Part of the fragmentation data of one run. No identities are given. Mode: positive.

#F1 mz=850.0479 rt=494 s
157.1025, 14 | 175.9832, 14 | 290.9321, 10 | 299.9172, 10 | 328.8285, 11
342.7792, 26 | 352.9409, 9 | 359.9449, 10 | 431.9403, 24 | 431.9671, 11
433.9201, 11 | 438.1876, 15 | 440.9956, 12 | 525.6497, 9 | 543.9646, 9
583.9610, 12 | 587.4969, 11 | 655.9943, 16 | 673.1350, 10 | 675.7660, 11
675.9880, 11 | 807.7808, 11 | 807.9987, 100 | 808.8629, 13 | 808.9553, 9
809.0130, 13 | 809.9637, 11 | 850.0542, 53

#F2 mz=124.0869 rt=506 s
124.0394, 15 | 124.0841, 100

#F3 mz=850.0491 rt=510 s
137.0518, 10 | 177.9686, 9 | 207.0135, 9 | 227.9345, 10 | 268.0605, 7
277.9081, 8 | 279.0433, 10 | 283.1918, 5 | 338.9338, 11 | 339.9246, 8
342.8963, 10 | 359.9072, 11 | 439.9945, 7 | 441.9800, 8 | 443.9028, 6
451.9614, 7 | 471.9585, 11 | 472.9392, 5 | 523.9597, 8 | 592.0314, 6
593.5625, 7 | 675.9805, 12 | 783.1172, 6 | 808.0019, 100 | 809.0062, 24
809.3770, 6 | 828.3981, 6 | 850.0512, 26

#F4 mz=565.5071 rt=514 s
95.0833, 12 | 97.0989, 12 | 99.1200, 14 | 109.1005, 15 | 137.1282, 11
239.1102, 2 | 257.2192, 10 | 267.2728, 6 | 282.2884, 17 | 299.2883, 9
310.2943, 10 | 311.3011, 6 | 353.2645, 14 | 456.3694, 2 | 563.2980, 7
565.5107, 100

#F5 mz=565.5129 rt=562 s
95.0655, 8 | 115.1411, 4 | 156.1575, 4 | 204.0271, 6 | 214.1769, 10
230.0284, 4 | 247.2245, 4 | 251.1762, 8 | 267.2669, 14 | 271.1469, 9
279.2858, 9 | 282.2795, 11 | 282.8118, 4 | 283.2476, 8 | 296.7339, 4
298.0854, 13 | 304.7405, 4 | 310.2596, 8 | 310.3005, 16 | 386.9172, 7
401.0454, 9 | 434.9789, 9 | 478.4035, 4 | 508.4568, 7 | 530.4417, 4
563.2829, 6 | 563.4511, 14 | 565.5114, 100

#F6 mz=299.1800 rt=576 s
238.2144, 5 | 283.1171, 21 | 299.1776, 100

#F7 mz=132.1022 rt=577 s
77.9760, 5 | 86.0827, 14 | 86.0975, 70 | 123.9281, 5 | 132.0997, 100

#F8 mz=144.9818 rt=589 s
121.9238, 8 | 121.9683, 72 | 144.9794, 100

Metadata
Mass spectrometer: maXis
Run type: pooled QC
Project: Staphylococcus healthy skin isolates
